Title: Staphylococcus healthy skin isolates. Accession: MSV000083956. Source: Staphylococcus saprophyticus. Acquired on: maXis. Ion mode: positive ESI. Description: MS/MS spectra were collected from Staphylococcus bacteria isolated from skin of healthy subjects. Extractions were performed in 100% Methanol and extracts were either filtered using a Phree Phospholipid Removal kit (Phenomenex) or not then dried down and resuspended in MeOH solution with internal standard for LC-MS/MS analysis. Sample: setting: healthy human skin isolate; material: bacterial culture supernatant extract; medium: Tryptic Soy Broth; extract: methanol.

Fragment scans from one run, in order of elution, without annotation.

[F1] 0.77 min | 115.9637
BEGIN PEAKS
• {93.1001, 6}
• {115.9637, 100}
END PEAKS

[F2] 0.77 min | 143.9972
BEGIN PEAKS
• {84.9613, 54}
• {95.0462, 61}
• {98.0531, 55}
• {100.0701, 80}
• {114.9555, 37}
• {121.9524, 39}
• {121.9663, 100}
• {127.0680, 34}
• {131.9602, 61}
• {133.9671, 56}
• {143.9983, 35}
END PEAKS

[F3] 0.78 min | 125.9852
BEGIN PEAKS
• {84.9465, 100}
• {97.0792, 71}
• {107.0280, 96}
END PEAKS

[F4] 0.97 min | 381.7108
BEGIN PEAKS
• {110.0702, 18}
• {129.1038, 46}
• {136.0761, 63}
• {156.0772, 26}
• {181.0954, 24}
• {211.1425, 16}
• {215.1399, 69}
• {239.1430, 20}
• {257.1599, 16}
• {270.1459, 36}
• {292.1260, 37}
• {343.2314, 22}
• {380.1907, 100}
• {381.7119, 38}
END PEAKS

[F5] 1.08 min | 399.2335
BEGIN PEAKS
• {115.0905, 2}
• {116.0682, 2}
• {148.0636, 4}
• {158.0917, 9}
• {175.1176, 5}
• {188.0703, 11}
• {189.0730, 3}
• {197.1274, 11}
• {205.0971, 12}
• {206.0961, 2}
• {230.1134, 2}
• {332.1350, 2}
• {339.2032, 2}
• {399.2337, 100}
END PEAKS

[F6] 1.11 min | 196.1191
BEGIN PEAKS
• {104.0593, 11}
• {115.0464, 11}
• {116.0733, 15}
• {120.0808, 100}
• {121.0847, 15}
• {125.1132, 11}
• {129.1006, 12}
• {130.1077, 14}
• {147.1056, 11}
• {149.9519, 12}
• {167.1590, 8}
• {177.0966, 7}
• {178.1181, 13}
• {180.0957, 11}
END PEAKS

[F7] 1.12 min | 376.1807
BEGIN PEAKS
• {132.1049, 23}
• {181.0617, 17}
• {188.0711, 48}
• {205.0974, 43}
• {217.0789, 14}
• {227.0686, 11}
• {233.1282, 75}
• {245.0778, 50}
• {247.1245, 16}
• {261.1236, 78}
• {279.1356, 13}
• {312.1568, 14}
• {358.1586, 36}
• {376.1822, 100}
END PEAKS

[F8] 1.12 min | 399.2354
BEGIN PEAKS
• {116.0724, 4}
• {158.0916, 10}
• {159.0962, 3}
• {175.1186, 11}
• {188.0722, 25}
• {189.0708, 4}
• {197.1287, 8}
• {205.0963, 19}
• {206.0947, 3}
• {229.1258, 3}
• {235.0968, 3}
• {271.1736, 3}
• {332.1453, 3}
• {399.2342, 100}
END PEAKS

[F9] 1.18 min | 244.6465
BEGIN PEAKS
• {84.0773, 53}
• {87.0553, 41}
• {101.1098, 51}
• {104.0539, 100}
• {120.0806, 85}
• {129.0993, 76}
• {130.0900, 51}
• {143.1137, 55}
• {146.0671, 42}
• {183.1111, 53}
• {197.1308, 50}
• {217.1410, 90}
• {227.1079, 41}
• {243.1352, 89}
END PEAKS

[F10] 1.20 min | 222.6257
BEGIN PEAKS
• {84.0419, 26}
• {84.9640, 24}
• {85.0444, 18}
• {86.0992, 15}
• {101.0624, 17}
• {115.0829, 43}
• {120.0788, 15}
• {130.0491, 100}
• {173.1333, 39}
• {185.1618, 22}
• {194.1189, 32}
• {201.1240, 48}
• {213.1564, 28}
• {221.1202, 23}
END PEAKS

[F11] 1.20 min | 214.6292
BEGIN PEAKS
• {114.0863, 26}
• {115.0902, 54}
• {129.0980, 29}
• {130.0491, 100}
• {141.0657, 31}
• {143.1183, 37}
• {157.1325, 28}
• {169.1328, 86}
• {181.1030, 33}
• {185.1263, 53}
• {187.1437, 54}
• {197.1300, 50}
• {212.1645, 26}
• {213.1246, 76}
END PEAKS

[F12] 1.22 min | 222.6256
BEGIN PEAKS
• {84.0430, 21}
• {84.0755, 14}
• {88.0432, 21}
• {101.0672, 14}
• {116.0711, 14}
• {120.0835, 17}
• {130.0497, 88}
• {142.1158, 24}
• {173.1262, 100}
• {177.0976, 15}
• {178.0925, 14}
• {185.1676, 16}
• {201.1244, 71}
• {213.1607, 17}
END PEAKS

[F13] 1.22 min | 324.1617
BEGIN PEAKS
• {112.0885, 17}
• {113.0708, 15}
• {173.1336, 16}
• {183.1480, 16}
• {200.1521, 27}
• {205.0992, 17}
• {207.1123, 15}
• {229.1524, 79}
• {244.1372, 15}
• {265.1223, 19}
• {272.0876, 27}
• {272.1364, 100}
• {273.1370, 15}
• {302.1546, 16}
END PEAKS

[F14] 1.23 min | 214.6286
BEGIN PEAKS
• {98.0054, 18}
• {115.0874, 27}
• {130.0519, 100}
• {140.0293, 16}
• {148.0629, 19}
• {168.9819, 17}
• {169.1208, 17}
• {177.1089, 20}
• {187.1444, 27}
• {188.1028, 18}
• {197.0961, 16}
• {199.1037, 22}
• {211.1437, 22}
• {213.1219, 67}
END PEAKS

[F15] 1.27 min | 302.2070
BEGIN PEAKS
• {87.1010, 35}
• {116.0743, 35}
• {128.1076, 25}
• {158.1197, 37}
• {183.1415, 24}
• {185.1615, 61}
• {189.0991, 25}
• {189.1257, 86}
• {199.1805, 100}
• {200.1821, 37}
• {213.1247, 33}
• {213.1608, 82}
• {227.1764, 94}
• {300.1948, 29}
END PEAKS

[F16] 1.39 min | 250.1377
BEGIN PEAKS
• {102.0581, 22}
• {103.0533, 14}
• {104.0540, 11}
• {110.0761, 17}
• {120.0798, 100}
• {121.0822, 8}
• {156.0771, 55}
• {169.1284, 8}
• {198.0813, 9}
• {219.1445, 17}
• {220.1484, 19}
• {231.1184, 14}
• {235.1185, 32}
• {247.1437, 11}
END PEAKS

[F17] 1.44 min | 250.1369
BEGIN PEAKS
• {84.0786, 12}
• {103.0522, 18}
• {104.0547, 21}
• {110.0699, 21}
• {116.0709, 12}
• {120.0807, 100}
• {156.0761, 71}
• {157.0865, 12}
• {166.0619, 28}
• {219.1482, 98}
• {220.1532, 13}
• {235.0735, 13}
• {235.1175, 45}
• {248.1443, 12}
END PEAKS

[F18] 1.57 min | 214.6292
BEGIN PEAKS
• {83.0541, 11}
• {84.0424, 11}
• {87.1022, 11}
• {99.0674, 11}
• {102.0508, 16}
• {115.0859, 56}
• {116.0747, 13}
• {129.9856, 15}
• {130.0518, 100}
• {131.0522, 11}
• {168.1064, 10}
• {185.1283, 97}
• {208.1378, 11}
• {213.1071, 14}
END PEAKS

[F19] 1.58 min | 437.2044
BEGIN PEAKS
• {147.0767, 7}
• {173.0856, 4}
• {185.0970, 5}
• {203.1021, 76}
• {204.1015, 5}
• {211.1441, 4}
• {213.0943, 5}
• {213.1244, 4}
• {235.0959, 5}
• {244.1290, 100}
• {245.1304, 12}
• {253.1212, 5}
• {428.2575, 8}
• {435.1992, 7}
END PEAKS

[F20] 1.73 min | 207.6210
BEGIN PEAKS
• {84.0406, 32}
• {85.0428, 9}
• {115.0850, 34}
• {130.0121, 8}
• {130.0492, 100}
• {143.1189, 52}
• {147.1156, 10}
• {148.0474, 11}
• {158.0280, 8}
• {163.1021, 11}
• {171.1168, 11}
• {181.0927, 13}
• {187.0837, 12}
• {199.1021, 9}
END PEAKS

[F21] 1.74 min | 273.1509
BEGIN PEAKS
• {84.0470, 47}
• {102.0504, 36}
• {118.0877, 39}
• {130.0503, 55}
• {139.0736, 31}
• {171.1145, 62}
• {187.1064, 33}
• {199.1110, 38}
• {202.1157, 41}
• {213.0818, 40}
• {215.1359, 44}
• {230.1147, 79}
• {232.1220, 33}
• {273.1523, 100}
END PEAKS

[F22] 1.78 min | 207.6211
BEGIN PEAKS
• {102.0508, 29}
• {103.0548, 39}
• {115.0802, 28}
• {130.0515, 100}
• {143.0502, 29}
• {143.1138, 54}
• {147.0745, 37}
• {148.0615, 32}
• {159.0693, 24}
• {171.1123, 56}
• {181.0987, 24}
• {185.1157, 30}
• {190.0809, 46}
• {198.1172, 23}
END PEAKS

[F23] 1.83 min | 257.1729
BEGIN PEAKS
• {86.0963, 100}
• {87.0973, 31}
• {110.0744, 54}
• {120.0831, 54}
• {127.0875, 45}
• {130.0493, 43}
• {130.0856, 39}
• {147.1128, 45}
• {171.1089, 31}
• {231.1119, 72}
• {234.1230, 39}
• {251.1489, 79}
• {253.1606, 59}
• {257.1761, 75}
END PEAKS

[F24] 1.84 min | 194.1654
BEGIN PEAKS
• {110.9958, 8}
• {136.1173, 7}
• {175.0900, 3}
• {175.1170, 4}
• {177.1139, 21}
• {177.1402, 57}
• {178.0637, 4}
• {178.1448, 14}
• {194.1647, 100}
END PEAKS

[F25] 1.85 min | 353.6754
BEGIN PEAKS
• {104.0530, 10}
• {127.0862, 48}
• {128.0892, 9}
• {129.1036, 10}
• {130.0854, 10}
• {147.1132, 19}
• {175.0893, 100}
• {176.0931, 12}
• {203.0842, 59}
• {233.0911, 10}
• {245.0771, 22}
• {260.1957, 49}
• {261.2010, 11}
• {353.6768, 32}
END PEAKS

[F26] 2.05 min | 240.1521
BEGIN PEAKS
• {86.0797, 11}
• {86.0956, 42}
• {87.0994, 12}
• {110.0726, 100}
• {116.0742, 38}
• {166.0606, 82}
• {167.0635, 9}
• {178.1347, 30}
• {199.1772, 19}
• {223.1521, 21}
• {229.1540, 20}
• {234.1242, 39}
• {235.1188, 63}
• {236.1250, 23}
END PEAKS

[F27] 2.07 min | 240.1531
BEGIN PEAKS
• {86.0974, 71}
• {110.0741, 66}
• {141.1068, 24}
• {146.0646, 22}
• {156.0742, 39}
• {166.0580, 35}
• {175.1261, 23}
• {193.1013, 25}
• {217.1168, 23}
• {221.0936, 22}
• {229.1436, 62}
• {234.0927, 23}
• {234.1241, 74}
• {235.1185, 100}
END PEAKS

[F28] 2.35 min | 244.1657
BEGIN PEAKS
• {86.0836, 9}
• {128.1088, 5}
• {132.1049, 42}
• {187.1476, 4}
• {192.0690, 4}
• {195.0933, 5}
• {197.1277, 100}
• {198.1316, 9}
• {199.1357, 4}
• {215.1453, 7}
• {220.1488, 4}
• {225.1219, 12}
• {226.1364, 4}
• {227.1083, 4}
END PEAKS

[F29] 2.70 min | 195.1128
BEGIN PEAKS
• {149.1031, 10}
• {151.1199, 14}
• {152.1272, 1}
• {195.1123, 100}
END PEAKS

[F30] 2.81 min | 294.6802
BEGIN PEAKS
• {86.0990, 7}
• {93.0573, 3}
• {95.0623, 18}
• {116.0715, 100}
• {117.0760, 4}
• {122.0698, 13}
• {183.1483, 7}
• {197.1295, 4}
• {218.1245, 3}
• {230.1342, 4}
• {235.1573, 39}
• {236.1579, 6}
• {263.1509, 81}
• {264.1556, 18}
END PEAKS

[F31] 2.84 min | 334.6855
BEGIN PEAKS
• {86.0972, 6}
• {132.1033, 4}
• {167.0819, 9}
• {183.1503, 4}
• {184.1082, 12}
• {195.0766, 6}
• {201.1241, 100}
• {202.1268, 9}
• {212.1040, 44}
• {229.1205, 27}
• {229.1555, 47}
• {230.1598, 9}
• {309.1540, 6}
• {326.1718, 4}
END PEAKS

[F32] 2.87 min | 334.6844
BEGIN PEAKS
• {86.0980, 9}
• {153.0671, 6}
• {167.0829, 16}
• {174.1306, 9}
• {183.1125, 8}
• {184.1121, 8}
• {195.0815, 9}
• {201.1228, 100}
• {202.1254, 22}
• {212.1060, 23}
• {215.1408, 7}
• {229.1182, 14}
• {229.1545, 54}
• {267.1321, 7}
END PEAKS

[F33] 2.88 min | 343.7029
BEGIN PEAKS
• {116.0701, 16}
• {120.0816, 4}
• {169.1089, 4}
• {183.1507, 5}
• {186.1314, 5}
• {197.1019, 8}
• {214.1272, 18}
• {215.1391, 4}
• {217.1349, 4}
• {229.1545, 100}
• {230.1533, 7}
• {243.1270, 4}
• {278.1590, 5}
• {311.1855, 4}
END PEAKS

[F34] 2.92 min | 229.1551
BEGIN PEAKS
• {153.1036, 4}
• {181.0894, 8}
• {185.1262, 6}
• {229.1519, 100}
END PEAKS

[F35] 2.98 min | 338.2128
BEGIN PEAKS
• {86.0956, 3}
• {110.0683, 5}
• {116.0701, 100}
• {117.0739, 8}
• {118.0778, 4}
• {166.0600, 12}
• {211.1391, 3}
• {220.1090, 4}
• {233.1346, 7}
• {237.1341, 28}
• {238.1419, 4}
• {251.1413, 3}
• {279.1448, 4}
• {324.2247, 4}
END PEAKS

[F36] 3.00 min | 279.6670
BEGIN PEAKS
• {120.0816, 100}
• {121.0826, 11}
• {166.0843, 47}
• {167.0815, 11}
• {167.1174, 11}
• {169.1314, 12}
• {171.1488, 52}
• {172.1517, 16}
• {182.1184, 12}
• {183.1209, 9}
• {197.1082, 5}
• {199.1239, 7}
• {199.1450, 33}
• {263.1364, 23}
END PEAKS

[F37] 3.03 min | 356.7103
BEGIN PEAKS
• {116.0717, 25}
• {183.1191, 10}
• {183.1520, 7}
• {199.1834, 24}
• {212.1468, 6}
• {217.1337, 7}
• {223.1156, 8}
• {227.1771, 34}
• {229.1544, 100}
• {230.1541, 13}
• {240.1420, 27}
• {241.1469, 6}
• {245.1831, 12}
• {292.1783, 8}
END PEAKS

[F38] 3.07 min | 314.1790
BEGIN PEAKS
• {91.0553, 7}
• {127.0604, 7}
• {148.0751, 7}
• {155.0800, 8}
• {158.1033, 10}
• {178.1105, 11}
• {217.1338, 88}
• {218.1375, 18}
• {224.1434, 9}
• {229.1544, 53}
• {233.1060, 7}
• {245.1271, 100}
• {246.1303, 31}
• {302.1440, 44}
END PEAKS

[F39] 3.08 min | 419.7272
BEGIN PEAKS
• {127.0843, 8}
• {138.1274, 7}
• {183.1525, 8}
• {213.0866, 15}
• {217.1351, 20}
• {229.1554, 9}
• {230.1122, 100}
• {231.1249, 9}
• {245.1308, 16}
• {272.1707, 7}
• {337.2243, 8}
• {338.2229, 10}
• {365.2187, 18}
• {399.2091, 8}
END PEAKS

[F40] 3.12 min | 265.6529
BEGIN PEAKS
• {86.0975, 56}
• {115.0896, 10}
• {120.0818, 32}
• {127.0873, 44}
• {132.0811, 24}
• {132.1021, 23}
• {155.0640, 12}
• {155.0845, 100}
• {217.1359, 15}
• {218.1358, 10}
• {229.1570, 12}
• {245.1353, 11}
• {256.1417, 26}
• {257.0894, 9}
END PEAKS

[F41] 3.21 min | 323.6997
BEGIN PEAKS
• {102.0528, 5}
• {116.0716, 82}
• {175.0779, 5}
• {178.0907, 5}
• {180.1118, 100}
• {181.1169, 16}
• {208.0987, 6}
• {210.0764, 6}
• {252.1405, 5}
• {293.1860, 5}
• {293.2083, 7}
• {321.1933, 24}
• {322.1442, 5}
• {322.1826, 5}
END PEAKS

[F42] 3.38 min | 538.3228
BEGIN PEAKS
• {116.0711, 46}
• {117.0771, 21}
• {169.1373, 24}
• {195.1177, 19}
• {197.1289, 18}
• {211.1466, 18}
• {212.1059, 22}
• {215.1394, 100}
• {216.1412, 18}
• {229.1443, 23}
• {230.1142, 19}
• {240.1384, 20}
• {244.1304, 30}
• {328.2238, 72}
END PEAKS

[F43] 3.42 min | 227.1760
BEGIN PEAKS
• {114.0915, 19}
• {114.8864, 5}
• {195.0528, 18}
• {212.1020, 9}
• {227.1797, 100}
END PEAKS

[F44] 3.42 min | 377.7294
BEGIN PEAKS
• {116.0710, 35}
• {169.1359, 20}
• {195.1541, 11}
• {197.1278, 26}
• {225.1716, 11}
• {229.1565, 100}
• {237.1691, 10}
• {263.1409, 41}
• {282.1915, 27}
• {290.1465, 26}
• {296.1960, 34}
• {344.1827, 10}
• {376.1639, 10}
• {376.2281, 11}
END PEAKS

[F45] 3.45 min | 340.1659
BEGIN PEAKS
• {132.1016, 26}
• {136.0741, 14}
• {158.0733, 15}
• {182.0751, 20}
• {205.1346, 13}
• {207.1123, 15}
• {233.1019, 18}
• {234.1259, 100}
• {235.1123, 14}
• {293.1693, 14}
• {309.1722, 15}
• {314.1855, 16}
• {338.1402, 13}
• {340.1634, 94}
END PEAKS

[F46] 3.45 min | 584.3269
BEGIN PEAKS
• {183.1469, 18}
• {214.1169, 20}
• {215.1404, 26}
• {229.1502, 34}
• {230.1139, 100}
• {231.1168, 37}
• {231.1702, 25}
• {245.1341, 21}
• {302.1372, 28}
• {326.2092, 39}
• {354.1680, 18}
• {365.2294, 21}
• {467.2460, 22}
• {468.2603, 20}
END PEAKS

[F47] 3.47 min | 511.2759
BEGIN PEAKS
• {116.0708, 41}
• {171.1483, 14}
• {183.1468, 11}
• {199.1433, 22}
• {213.1586, 11}
• {215.1400, 19}
• {229.1525, 13}
• {244.1289, 13}
• {245.1141, 100}
• {283.1289, 30}
• {342.1828, 15}
• {368.2147, 10}
• {396.2131, 33}
• {511.2766, 12}
END PEAKS

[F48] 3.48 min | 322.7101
BEGIN PEAKS
• {116.0717, 100}
• {178.1306, 26}
• {180.0872, 13}
• {211.1242, 18}
• {220.1470, 10}
• {222.0547, 13}
• {249.1494, 10}
• {274.1934, 10}
• {291.2216, 37}
• {292.2098, 18}
• {296.0985, 11}
• {319.2212, 46}
• {320.2122, 17}
• {321.1534, 10}
END PEAKS

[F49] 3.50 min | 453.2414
BEGIN PEAKS
• {102.0578, 22}
• {118.0856, 100}
• {120.0806, 63}
• {215.1413, 58}
• {217.1354, 36}
• {219.1464, 61}
• {227.1042, 44}
• {229.1238, 28}
• {245.1335, 36}
• {247.1424, 69}
• {316.1638, 25}
• {318.1793, 47}
• {326.1626, 26}
• {344.1765, 87}
END PEAKS

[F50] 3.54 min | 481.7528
BEGIN PEAKS
• {120.0803, 99}
• {121.0844, 8}
• {171.1117, 17}
• {199.1064, 12}
• {217.1364, 23}
• {223.1079, 100}
• {224.1136, 11}
• {227.1026, 50}
• {229.1550, 10}
• {245.1262, 29}
• {268.1653, 8}
• {326.1730, 23}
• {415.2272, 10}
• {471.2211, 16}
END PEAKS

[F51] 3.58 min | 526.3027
BEGIN PEAKS
• {171.0920, 14}
• {215.1061, 11}
• {215.1384, 66}
• {216.1428, 12}
• {227.1549, 32}
• {229.1549, 52}
• {235.1481, 12}
• {263.1393, 11}
• {284.1768, 11}
• {312.1719, 22}
• {395.2286, 25}
• {413.2133, 22}
• {524.2935, 29}
• {526.3011, 100}
END PEAKS

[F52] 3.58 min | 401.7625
BEGIN PEAKS
• {166.0614, 10}
• {178.1325, 7}
• {183.1496, 7}
• {211.1444, 8}
• {223.1575, 7}
• {229.1540, 100}
• {230.1556, 12}
• {234.1295, 9}
• {251.1514, 45}
• {279.1483, 9}
• {324.2290, 8}
• {364.2351, 21}
• {365.2375, 10}
• {376.1904, 10}
END PEAKS

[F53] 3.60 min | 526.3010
BEGIN PEAKS
• {116.0705, 7}
• {158.0876, 4}
• {171.0923, 15}
• {181.0993, 4}
• {215.1391, 17}
• {227.1555, 9}
• {229.1561, 21}
• {268.1464, 5}
• {284.1739, 6}
• {312.1711, 14}
• {395.2268, 19}
• {413.2114, 8}
• {524.2863, 4}
• {526.3018, 100}
END PEAKS

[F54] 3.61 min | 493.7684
BEGIN PEAKS
• {116.0701, 100}
• {120.0784, 11}
• {136.0760, 11}
• {183.1445, 17}
• {213.1594, 9}
• {217.1355, 12}
• {229.1555, 37}
• {235.1462, 26}
• {245.1298, 13}
• {263.1390, 42}
• {337.2238, 16}
• {365.2150, 11}
• {399.1968, 9}
• {399.2147, 8}
END PEAKS

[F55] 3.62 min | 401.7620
BEGIN PEAKS
• {86.0993, 9}
• {116.0733, 35}
• {183.1515, 24}
• {211.1535, 9}
• {215.1394, 14}
• {229.1541, 100}
• {230.1593, 18}
• {231.1630, 16}
• {234.1150, 10}
• {244.1324, 10}
• {271.1255, 9}
• {362.1810, 14}
• {363.1897, 10}
• {364.2353, 14}
END PEAKS

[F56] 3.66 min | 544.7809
BEGIN PEAKS
• {116.0704, 75}
• {136.0789, 15}
• {211.1095, 36}
• {229.1551, 100}
• {230.1625, 27}
• {233.1295, 16}
• {244.1296, 20}
• {245.1068, 17}
• {247.1490, 15}
• {325.1493, 15}
• {342.1747, 25}
• {376.1845, 15}
• {453.2037, 21}
• {454.1910, 19}
END PEAKS

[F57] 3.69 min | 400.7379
BEGIN PEAKS
• {110.0725, 12}
• {116.0506, 17}
• {116.0700, 100}
• {160.0894, 11}
• {175.1096, 19}
• {185.1560, 12}
• {189.1233, 11}
• {217.1340, 10}
• {229.1457, 20}
• {230.1599, 13}
• {251.1521, 11}
• {287.1925, 10}
• {289.1953, 11}
• {362.1823, 43}
END PEAKS

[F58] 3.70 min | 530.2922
BEGIN PEAKS
• {116.0714, 13}
• {155.0839, 13}
• {185.1619, 9}
• {205.0967, 10}
• {215.1395, 60}
• {216.1467, 11}
• {229.1543, 100}
• {230.1547, 9}
• {244.1242, 13}
• {245.1145, 12}
• {263.1494, 13}
• {302.1510, 9}
• {325.1829, 11}
• {530.2986, 41}
END PEAKS

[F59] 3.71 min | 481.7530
BEGIN PEAKS
• {116.0685, 82}
• {120.0772, 23}
• {171.1083, 34}
• {215.1478, 36}
• {223.1062, 44}
• {227.0924, 38}
• {229.1573, 100}
• {244.1212, 90}
• {245.1280, 41}
• {249.1308, 21}
• {251.1463, 29}
• {284.1211, 22}
• {360.2036, 22}
• {480.1872, 21}
END PEAKS

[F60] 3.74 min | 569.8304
BEGIN PEAKS
• {182.0816, 13}
• {185.1665, 15}
• {212.1022, 13}
• {213.1654, 24}
• {227.1024, 15}
• {229.1514, 100}
• {230.1123, 35}
• {230.1642, 23}
• {237.1306, 13}
• {244.1279, 25}
• {245.1161, 71}
• {246.1273, 13}
• {342.1712, 20}
• {358.1949, 27}
END PEAKS

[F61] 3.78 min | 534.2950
BEGIN PEAKS
• {143.0796, 13}
• {195.1120, 11}
• {213.1525, 14}
• {215.1422, 16}
• {229.1521, 57}
• {230.1591, 10}
• {241.1515, 11}
• {242.1543, 11}
• {245.1144, 100}
• {341.2159, 20}
• {342.1958, 14}
• {516.1669, 9}
• {531.3099, 11}
• {532.2995, 10}
END PEAKS

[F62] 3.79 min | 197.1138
BEGIN PEAKS
• {99.0649, 43}
• {123.0181, 46}
• {123.0900, 100}
• {124.1136, 36}
• {134.0738, 36}
• {149.1126, 60}
• {169.1340, 76}
• {178.1325, 35}
END PEAKS

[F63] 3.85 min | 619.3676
BEGIN PEAKS
• {136.0757, 26}
• {183.1500, 32}
• {199.1440, 26}
• {211.1465, 28}
• {213.1604, 30}
• {215.1322, 33}
• {227.1037, 71}
• {229.1542, 79}
• {244.1282, 34}
• {245.1193, 42}
• {312.2263, 56}
• {326.1752, 30}
• {342.1771, 42}
• {344.1804, 100}
END PEAKS

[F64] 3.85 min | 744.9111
BEGIN PEAKS
• {169.1341, 24}
• {211.1463, 17}
• {229.1563, 100}
• {230.1180, 21}
• {230.1564, 19}
• {233.1227, 22}
• {244.1309, 40}
• {245.1283, 30}
• {344.1859, 44}
• {360.1922, 18}
• {409.2055, 20}
• {469.2460, 20}
• {530.2960, 21}
• {742.4030, 21}
END PEAKS

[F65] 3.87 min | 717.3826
BEGIN PEAKS
• {197.1272, 14}
• {229.1525, 22}
• {230.1182, 14}
• {245.1129, 100}
• {246.1187, 14}
• {296.1936, 16}
• {310.1395, 18}
• {344.1827, 17}
• {409.2053, 24}
• {455.2694, 14}
• {508.2770, 22}
• {583.3244, 33}
• {584.3203, 14}
• {607.3433, 27}
END PEAKS

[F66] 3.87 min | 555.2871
BEGIN PEAKS
• {116.0726, 41}
• {120.0788, 32}
• {163.0470, 21}
• {195.1123, 25}
• {215.1400, 48}
• {223.1015, 24}
• {229.1522, 43}
• {236.1414, 47}
• {244.1252, 27}
• {245.1118, 31}
• {264.1336, 100}
• {326.2028, 26}
• {552.2545, 32}
• {553.3256, 21}
END PEAKS

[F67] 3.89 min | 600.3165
BEGIN PEAKS
• {116.0682, 33}
• {183.1461, 26}
• {211.1463, 21}
• {229.1530, 100}
• {230.1125, 94}
• {247.1197, 74}
• {275.1150, 48}
• {326.2099, 57}
• {344.1832, 20}
• {360.1925, 85}
• {372.1647, 66}
• {485.2504, 96}
• {486.2603, 43}
• {600.3139, 77}
END PEAKS

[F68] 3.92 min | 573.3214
BEGIN PEAKS
• {116.0703, 13}
• {199.1131, 12}
• {219.0833, 14}
• {229.1534, 100}
• {230.1158, 22}
• {230.1591, 13}
• {244.1318, 20}
• {245.1245, 20}
• {251.1468, 16}
• {326.2091, 18}
• {344.1759, 31}
• {427.2791, 12}
• {455.2656, 15}
• {472.2961, 13}
END PEAKS

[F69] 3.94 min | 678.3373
BEGIN PEAKS
• {183.1504, 57}
• {211.1440, 41}
• {229.1508, 28}
• {230.1146, 20}
• {240.0546, 20}
• {245.1108, 17}
• {258.0603, 52}
• {325.1382, 93}
• {326.1447, 25}
• {326.2079, 42}
• {327.2068, 13}
• {353.1324, 38}
• {563.2717, 28}
• {678.3416, 100}
END PEAKS

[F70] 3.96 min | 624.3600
BEGIN PEAKS
• {218.1265, 8}
• {229.1552, 100}
• {230.1145, 7}
• {230.1584, 9}
• {244.1343, 5}
• {245.1216, 9}
• {283.0977, 5}
• {283.1280, 12}
• {344.1752, 6}
• {393.1965, 6}
• {621.3290, 9}
• {622.0276, 50}
• {622.3383, 6}
• {624.3617, 10}
END PEAKS

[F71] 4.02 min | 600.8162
BEGIN PEAKS
• {183.1492, 29}
• {213.0933, 15}
• {215.1337, 20}
• {229.1284, 40}
• {229.1560, 100}
• {230.1556, 15}
• {263.1369, 18}
• {313.1516, 16}
• {384.2181, 27}
• {399.2194, 17}
• {411.2152, 34}
• {411.2342, 43}
• {574.2905, 24}
• {575.2872, 16}
END PEAKS

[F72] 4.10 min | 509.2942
BEGIN PEAKS
• {116.0668, 21}
• {182.0919, 22}
• {229.1553, 79}
• {244.1345, 21}
• {245.1117, 32}
• {281.1469, 87}
• {282.1447, 19}
• {283.1120, 20}
• {326.1172, 18}
• {327.2210, 18}
• {366.2359, 17}
• {394.2256, 100}
• {399.1530, 18}
• {481.1968, 15}
END PEAKS

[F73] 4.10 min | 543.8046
BEGIN PEAKS
• {116.0710, 100}
• {117.0735, 8}
• {166.0569, 8}
• {211.1463, 19}
• {217.1313, 13}
• {229.1532, 47}
• {233.1397, 14}
• {234.1424, 8}
• {245.1187, 8}
• {255.1042, 10}
• {364.1669, 8}
• {365.1510, 12}
• {392.1842, 10}
• {505.2347, 8}
END PEAKS

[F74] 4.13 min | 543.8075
BEGIN PEAKS
• {116.0715, 100}
• {117.0722, 7}
• {120.0585, 5}
• {173.1296, 6}
• {183.1536, 13}
• {215.1336, 8}
• {217.1376, 8}
• {229.1535, 33}
• {233.1453, 10}
• {245.1073, 6}
• {255.1121, 5}
• {261.1309, 10}
• {263.1351, 6}
• {365.1571, 11}
END PEAKS

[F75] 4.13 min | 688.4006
BEGIN PEAKS
• {198.1326, 27}
• {211.1430, 42}
• {217.1270, 36}
• {227.0986, 41}
• {230.1155, 27}
• {244.1326, 35}
• {250.1161, 32}
• {308.1928, 29}
• {326.2063, 35}
• {342.1756, 35}
• {344.1795, 100}
• {363.2100, 47}
• {583.3234, 34}
• {584.3193, 27}
END PEAKS

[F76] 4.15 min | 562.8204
BEGIN PEAKS
• {118.0834, 19}
• {171.1494, 40}
• {199.1143, 19}
• {199.1471, 37}
• {227.1018, 45}
• {229.1557, 100}
• {230.1588, 21}
• {342.1731, 43}
• {343.1743, 20}
• {344.1795, 46}
• {345.1902, 35}
• {455.2767, 18}
• {472.2511, 23}
• {560.3130, 24}
END PEAKS

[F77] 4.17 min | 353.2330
BEGIN PEAKS
• {116.0704, 14}
• {123.0849, 13}
• {157.0840, 8}
• {159.9797, 11}
• {240.0905, 8}
• {251.0718, 10}
• {284.1157, 8}
• {307.0773, 11}
• {335.1575, 11}
• {342.1893, 10}
• {343.2028, 9}
• {348.1151, 9}
• {351.1885, 10}
• {353.2284, 100}
END PEAKS

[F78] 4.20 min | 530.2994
BEGIN PEAKS
• {89.0623, 14}
• {187.1015, 15}
• {229.1561, 100}
• {230.1133, 16}
• {230.1590, 13}
• {244.1442, 15}
• {247.1467, 13}
• {254.2156, 19}
• {263.1374, 12}
• {326.2051, 13}
• {371.2222, 13}
• {377.2206, 12}
• {528.3270, 15}
• {530.2957, 49}
END PEAKS

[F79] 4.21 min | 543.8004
BEGIN PEAKS
• {116.0710, 100}
• {117.0716, 11}
• {183.1497, 6}
• {215.1342, 5}
• {218.0937, 6}
• {229.1541, 35}
• {230.1538, 8}
• {233.1342, 9}
• {234.1406, 5}
• {245.1082, 8}
• {255.1104, 6}
• {263.1410, 7}
• {283.1164, 5}
• {386.1859, 5}
END PEAKS

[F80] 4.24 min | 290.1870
BEGIN PEAKS
• {101.0210, 14}
• {101.0733, 16}
• {116.0720, 69}
• {178.1332, 18}
• {223.1591, 21}
• {245.0452, 13}
• {247.1261, 15}
• {248.1363, 20}
• {251.1535, 27}
• {252.1622, 8}
• {279.1588, 15}
• {284.1164, 18}
• {288.1618, 11}
• {290.1885, 100}
END PEAKS

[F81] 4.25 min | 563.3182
BEGIN PEAKS
• {118.0893, 27}
• {193.0942, 100}
• {199.1446, 38}
• {215.1421, 24}
• {221.0892, 23}
• {226.1213, 43}
• {229.1572, 41}
• {230.1146, 100}
• {339.2025, 21}
• {342.1675, 34}
• {343.1803, 23}
• {344.1785, 75}
• {345.1843, 23}
• {455.2706, 23}
END PEAKS

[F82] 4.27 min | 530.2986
BEGIN PEAKS
• {87.1022, 15}
• {116.0699, 20}
• {118.0800, 12}
• {155.0807, 11}
• {215.1417, 14}
• {229.1297, 14}
• {229.1569, 100}
• {230.1558, 11}
• {302.1560, 21}
• {309.0410, 13}
• {326.2114, 21}
• {395.2376, 15}
• {420.1221, 13}
• {530.2947, 62}
END PEAKS

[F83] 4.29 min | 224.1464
BEGIN PEAKS
• {115.0595, 51}
• {149.0719, 20}
• {156.0642, 50}
• {201.1163, 88}
• {201.1357, 100}
• {207.1443, 19}
• {209.0970, 37}
END PEAKS

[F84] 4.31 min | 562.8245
BEGIN PEAKS
• {116.0671, 40}
• {118.0878, 37}
• {171.1473, 52}
• {199.1275, 28}
• {199.1473, 33}
• {217.1328, 30}
• {228.1226, 23}
• {229.1565, 74}
• {245.1139, 61}
• {326.1652, 26}
• {344.1833, 100}
• {427.2726, 26}
• {455.2667, 27}
• {472.2466, 31}
END PEAKS

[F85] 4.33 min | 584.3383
BEGIN PEAKS
• {215.1373, 100}
• {229.1323, 37}
• {229.1565, 41}
• {230.1585, 22}
• {237.1022, 19}
• {243.1505, 66}
• {244.1302, 39}
• {245.1320, 23}
• {324.2133, 20}
• {342.1865, 23}
• {344.1725, 32}
• {370.2177, 27}
• {437.2609, 22}
• {566.3408, 21}
END PEAKS

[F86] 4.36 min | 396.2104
BEGIN PEAKS
• {116.0764, 12}
• {132.1036, 15}
• {197.1364, 13}
• {198.1271, 13}
• {209.1567, 16}
• {229.1547, 100}
• {230.1575, 18}
• {231.1229, 13}
• {235.1354, 16}
• {237.1493, 15}
• {240.0470, 13}
• {267.0972, 13}
• {325.1401, 60}
• {358.1235, 15}
END PEAKS

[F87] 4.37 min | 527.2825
BEGIN PEAKS
• {116.0651, 11}
• {199.1445, 11}
• {200.0726, 30}
• {201.0770, 14}
• {215.1393, 15}
• {229.1518, 100}
• {230.1598, 22}
• {245.1208, 10}
• {271.1450, 32}
• {273.1368, 21}
• {299.1384, 64}
• {300.1423, 16}
• {366.2150, 10}
• {441.0094, 10}
END PEAKS

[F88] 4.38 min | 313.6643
BEGIN PEAKS
• {116.0709, 100}
• {117.0770, 4}
• {169.0773, 3}
• {183.1488, 6}
• {188.0484, 10}
• {205.0718, 4}
• {206.0555, 5}
• {207.0572, 4}
• {211.1419, 8}
• {273.1349, 33}
• {274.1376, 8}
• {289.1000, 3}
• {301.1296, 41}
• {302.1319, 10}
END PEAKS

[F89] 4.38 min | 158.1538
BEGIN PEAKS
• {102.0955, 6}
• {158.1536, 100}
END PEAKS

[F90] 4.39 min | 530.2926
BEGIN PEAKS
• {110.0721, 14}
• {120.0777, 16}
• {133.1011, 17}
• {134.0528, 15}
• {202.0705, 19}
• {207.0536, 16}
• {229.1529, 100}
• {231.0963, 14}
• {263.0511, 13}
• {263.0983, 16}
• {302.1469, 19}
• {313.1838, 15}
• {316.0682, 14}
• {528.2206, 28}
END PEAKS

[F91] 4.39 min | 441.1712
BEGIN PEAKS
• {180.1273, 9}
• {183.1509, 9}
• {185.0711, 14}
• {191.1837, 9}
• {211.1418, 14}
• {213.0679, 8}
• {266.1264, 100}
• {267.1498, 14}
• {278.1025, 10}
• {294.1198, 41}
• {295.1258, 9}
• {296.1021, 9}
• {439.3304, 9}
• {441.1761, 36}
END PEAKS
